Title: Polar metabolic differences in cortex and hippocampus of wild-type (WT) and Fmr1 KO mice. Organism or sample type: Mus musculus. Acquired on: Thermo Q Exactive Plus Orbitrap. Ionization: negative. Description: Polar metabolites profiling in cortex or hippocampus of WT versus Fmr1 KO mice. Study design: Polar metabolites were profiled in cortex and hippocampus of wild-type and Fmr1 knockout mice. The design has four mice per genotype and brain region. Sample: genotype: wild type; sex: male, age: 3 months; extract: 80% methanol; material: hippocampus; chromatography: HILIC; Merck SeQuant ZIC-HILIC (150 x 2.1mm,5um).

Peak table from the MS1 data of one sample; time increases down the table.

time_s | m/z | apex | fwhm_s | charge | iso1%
419 | 405.105 | 5.7e4 | 16 | - | -
420 | 85.028 | 4.0e5 | 55 | - | -
420 | 99.007 | 3.5e5 | 33 | - | -
420 | 202.048 | 3.2e5 | 17 | 1 | 10
420 | 163.039 | 1.5e5 | 19 | - | -
420 | 119.049 | 9.9e4 | 22 | - | -
420 | 392.168 | 9.3e4 | 22 | 1 | 20
420 | 124.987 | 6.1e4 | 19 | - | -
420 | 218.022 | 5.7e4 | 16 | - | -
420 | 809.123 | 4.9e4 | 30 | - | -
421 | 259.130 | 2.8e5 | 24 | - | -
421 | 372.094 | 1.0e5 | 15 | - | -
421 | 367.118 | 7.3e4 | 26 | - | -
422 | 354.032 | 1.8e5 | 13 | - | -
422 | 138.022 | 1.3e5 | 16 | - | -
422 | 399.097 | 9.9e4 | 11 | 1 | 24
422 | 333.012 | 7.2e4 | 12 | - | -
422 | 350.078 | 6.5e4 | 13 | - | -
422 | 544.228 | 9.4e4 | 11 | 1 | 27
423 | 403.556 | 2.8e5 | 30 | 2 | 27
423 | 351.074 | 2.5e5 | 15 | 1 | 15
423 | 166.017 | 1.5e5 | 33 | - | -
423 | 808.120 | 1.4e5 | 36 | - | -
423 | 265.074 | 1.4e5 | 13 | 1 | 6
423 | 311.116 | 1.2e5 | 10 | 1 | 15
423 | 145.061 | 1.1e5 | 27 | - | -
423 | 141.066 | 8.6e4 | 17 | - | -
423 | 228.099 | 7.3e4 | 18 | - | -
423 | 302.055 | 8.2e4 | 17 | - | -
425 | 341.172 | 5.8e5 | 14 | 1 | 17
425 | 149.044 | 3.7e5 | 20 | - | -
425 | 179.055 | 3.6e5 | 29 | 1 | 13
425 | 212.023 | 3.6e5 | 19 | - | -
425 | 196.028 | 2.3e5 | 26 | - | -
425 | 401.157 | 2.0e5 | 16 | - | -
425 | 216.098 | 1.3e5 | 17 | - | -
425 | 159.076 | 1.3e5 | 17 | - | -
425 | 146.024 | 9.5e4 | 139 | - | -
425 | 502.278 | 7.3e4 | 12 | - | -
425 | 304.080 | 5.8e4 | 18 | - | -
425 | 128.009 | 4.9e4 | 19 | - | -
425 | 252.109 | 7.6e4 | 15 | - | -
426 | 245.114 | 4.6e5 | 24 | 1 | 14
426 | 105.018 | 4.3e5 | 20 | - | -
426 | 175.072 | 3.3e5 | 22 | - | -
426 | 354.083 | 2.0e5 | 17 | - | -
426 | 429.151 | 8.1e4 | 31 | - | -
426 | 154.086 | 7.7e4 | 55 | - | -
426 | 120.065 | 5.5e4 | 24 | - | -
426 | 232.065 | 5.1e4 | 14 | - | -
426 | 393.134 | 5.4e4 | 26 | - | -
427 | 107.035 | 3.1e5 | 7 | - | -
427 | 109.039 | 2.4e5 | 9 | - | -
427 | 132.056 | 2.1e5 | 7 | - | -
427 | 83.024 | 1.7e5 | 7 | - | -
427 | 205.071 | 1.3e5 | 22 | - | -
427 | 145.051 | 1.2e5 | 7 | - | -
427 | 120.056 | 9.1e4 | 9 | - | -
427 | 148.051 | 9.0e4 | 7 | - | -
427 | 134.035 | 7.2e4 | 6 | - | -
427 | 122.035 | 7.1e4 | 7 | - | -
427 | 121.051 | 7.0e4 | 10 | - | -
427 | 123.055 | 6.5e4 | 13 | - | -
427 | 150.066 | 5.9e4 | 9 | - | -
427 | 105.045 | 5.5e4 | 6 | - | -
429 | 348.087 | 3.8e5 | 20 | 1 | 17
429 | 146.081 | 1.4e5 | 23 | - | -
429 | 246.109 | 1.0e5 | 23 | - | -
429 | 118.040 | 5.8e4 | 6 | - | -
429 | 130.040 | 5.6e4 | 13 | - | -
429 | 133.051 | 5.1e4 | 6 | - | -
429 | 256.059 | 5.0e4 | 27 | - | -
429 | 130.050 | 5.0e4 | 22 | - | -
430 | 283.069 | 1.8e5 | 22 | - | -
430 | 244.130 | 1.1e5 | 17 | - | -
430 | 208.985 | 7.2e4 | 45 | - | -
430 | 206.103 | 6.4e4 | 19 | - | -
430 | 396.116 | 6.2e4 | 27 | - | -
430 | 422.178 | 6.0e4 | 23 | - | -
431 | 295.084 | 3.0e5 | 13 | 1 | 11
431 | 294.088 | 8.4e4 | 13 | - | -
432 | 73.028 | 2.7e5 | 24 | - | -
432 | 205.082 | 2.2e5 | 22 | - | -
432 | 215.056 | 2.2e5 | 23 | 1 | 12
432 | 189.040 | 1.7e5 | 22 | - | -
432 | 141.016 | 6.6e4 | 14 | - | -
432 | 262.130 | 1.3e5 | 13 | - | -
433 | 124.990 | 2.3e5 | 6 | - | -
433 | 378.105 | 1.7e5 | 23 | 1 | 17
433 | 115.039 | 9.3e4 | 169 | - | -
433 | 158.118 | 6.2e4 | 19 | - | -
433 | 135.022 | 5.8e4 | 16 | - | -
435 | 144.102 | 1.7e5 | 19 | - | -
435 | 160.097 | 1.3e5 | 20 | - | -
435 | 132.029 | 1.1e5 | 30 | - | -
435 | 203.092 | 8.9e4 | 29 | - | -
435 | 193.071 | 5.3e4 | 17 | - | -
435 | 135.044 | 5.0e4 | 56 | - | -
436 | 356.120 | 1.2e5 | 10 | - | -
436 | 225.038 | 8.0e4 | 11 | - | -
436 | 171.077 | 6.5e4 | 24 | - | -
437 | 327.057 | 5.6e5 | 20 | - | -
437 | 107.035 | 4.1e5 | 10 | - | -
437 | 145.051 | 1.8e5 | 9 | - | -
437 | 135.023 | 1.0e5 | 13 | - | -
437 | 175.060 | 9.5e4 | 23 | - | -
437 | 733.187 | 8.7e4 | 19 | - | -
437 | 167.012 | 7.2e4 | 23 | - | -
438 | 316.097 | 5.7e4 | 17 | - | -
439 | 75.007 | 3.4e5 | 16 | - | -
439 | 353.090 | 8.9e4 | 16 | - | -
439 | 241.094 | 6.4e4 | 22 | - | -
439 | 309.046 | 5.8e4 | 14 | - | -
439 | 242.114 | 5.1e4 | 21 | - | -
440 | 135.032 | 2.1e5 | 6 | - | -
441 | 305.081 | 4.0e5 | 13 | 1 | 14
442 | 102.055 | 2.2e5 | 6 | - | -
442 | 124.990 | 1.1e5 | 6 | - | -
442 | 77.968 | 7.2e4 | 119 | - | -
442 | 213.078 | 6.4e4 | 122 | - | -
442 | 267.074 | 1.0e5 | 3 | - | -
443 | 182.996 | 2.2e5 | 33 | - | -
443 | 164.038 | 1.6e5 | 19 | - | -
443 | 293.069 | 5.3e4 | 20 | - | -
445 | 134.046 | 5.2e5 | 24 | - | -
445 | 95.979 | 1.6e5 | 123 | 1 | 14
445 | 89.020 | 1.2e5 | 14 | - | -
445 | 198.954 | 5.8e4 | 85 | - | -
445 | 316.981 | 1.1e5 | 13 | 1 | 19
445 | 238.007 | 6.1e4 | 13 | - | -
446 | 323.079 | 5.8e5 | 14 | 1 | 13
446 | 279.053 | 5.8e5 | 14 | 1 | 12
446 | 335.043 | 2.2e5 | 16 | - | -
446 | 278.057 | 1.4e5 | 14 | 1 | 14
446 | 572.034 | 8.9e4 | 18 | 1 | 18
446 | 572.043 | 7.4e4 | 13 | - | -
446 | 334.059 | 5.0e4 | 20 | - | -
446 | 286.038 | 8.2e4 | 15 | - | -
446 | 634.071 | 6.3e4 | 22 | - | -
446 | 616.045 | 4.9e4 | 13 | 1 | 24
448 | 170.996 | 2.6e5 | 20 | - | -
448 | 239.003 | 2.2e5 | 16 | - | -
448 | 243.062 | 8.2e4 | 15 | - | -
448 | 334.047 | 6.9e4 | 16 | - | -
448 | 353.053 | 6.4e4 | 15 | - | -
448 | 381.031 | 5.5e4 | 23 | - | -
448 | 437.026 | 4.5e5 | 19 | 1 | 14
448 | 389.066 | 1.5e5 | 12 | 1 | 11
448 | 379.069 | 6.4e4 | 20 | - | -
449 | 594.063 | 4.1e5 | 16 | 1 | 22
449 | 322.083 | 1.3e5 | 16 | - | -
449 | 96.976 | 1.0e5 | 85 | - | -
449 | 201.076 | 6.1e4 | 30 | - | -
449 | 379.016 | 5.8e4 | 19 | - | -
449 | 285.536 | 4.1e5 | 22 | 1 | 6
449 | 436.058 | 6.0e4 | 14 | - | -
450 | 96.968 | 1.7e5 | 13 | - | -
450 | 145.051 | 1.7e5 | 10 | - | -
450 | 245.033 | 9.5e4 | 13 | - | -
450 | 401.013 | 8.7e4 | 16 | - | -
450 | 113.023 | 8.4e4 | 43 | - | -
450 | 141.091 | 7.1e4 | 138 | - | -
452 | 435.055 | 4.7e5 | 13 | - | -
452 | 491.094 | 3.6e5 | 10 | 1 | 15
452 | 267.025 | 1.1e5 | 12 | - | -
452 | 330.061 | 5.7e4 | 19 | - | -
453 | 189.003 | 5.3e5 | 26 | - | -
453 | 136.032 | 4.5e5 | 12 | - | -
453 | 152.995 | 4.0e5 | 16 | - | -
453 | 102.055 | 3.7e5 | 30 | - | -
453 | 161.008 | 1.6e5 | 39 | - | -
453 | 437.071 | 1.4e5 | 12 | 1 | 14
453 | 91.021 | 1.2e5 | 155 | - | -
453 | 137.985 | 4.9e4 | 19 | - | -
455 | 107.035 | 5.0e5 | 10 | - | -
455 | 132.056 | 3.2e5 | 10 | - | -
455 | 78.958 | 2.0e5 | 6 | - | -
455 | 130.040 | 1.5e5 | 17 | - | -
455 | 120.056 | 1.4e5 | 19 | - | -
455 | 118.040 | 1.2e5 | 9 | - | -
455 | 91.029 | 1.2e5 | 19 | - | -
455 | 157.051 | 1.1e5 | 17 | - | -
455 | 134.035 | 9.2e4 | 17 | - | -
455 | 136.050 | 8.8e4 | 9 | - | -
455 | 122.035 | 8.0e4 | 10 | - | -
455 | 178.071 | 7.6e4 | 16 | - | -
455 | 92.024 | 6.9e4 | 10 | - | -
455 | 187.061 | 6.5e4 | 22 | - | -
455 | 122.071 | 6.1e4 | 14 | - | -
455 | 147.067 | 5.8e4 | 7 | - | -
455 | 345.023 | 5.5e4 | 16 | - | -
455 | 162.066 | 4.9e4 | 7 | - | -
455 | 253.093 | 4.5e5 | 17 | - | -
455 | 413.072 | 1.5e5 | 10 | - | -
456 | 167.020 | 6.3e5 | 16 | - | -
456 | 239.115 | 5.3e5 | 15 | - | -
456 | 166.053 | 4.3e5 | 23 | - | -
456 | 142.997 | 4.3e5 | 20 | - | -
456 | 305.045 | 3.2e5 | 29 | 1 | 15
456 | 199.001 | 2.1e5 | 16 | - | -
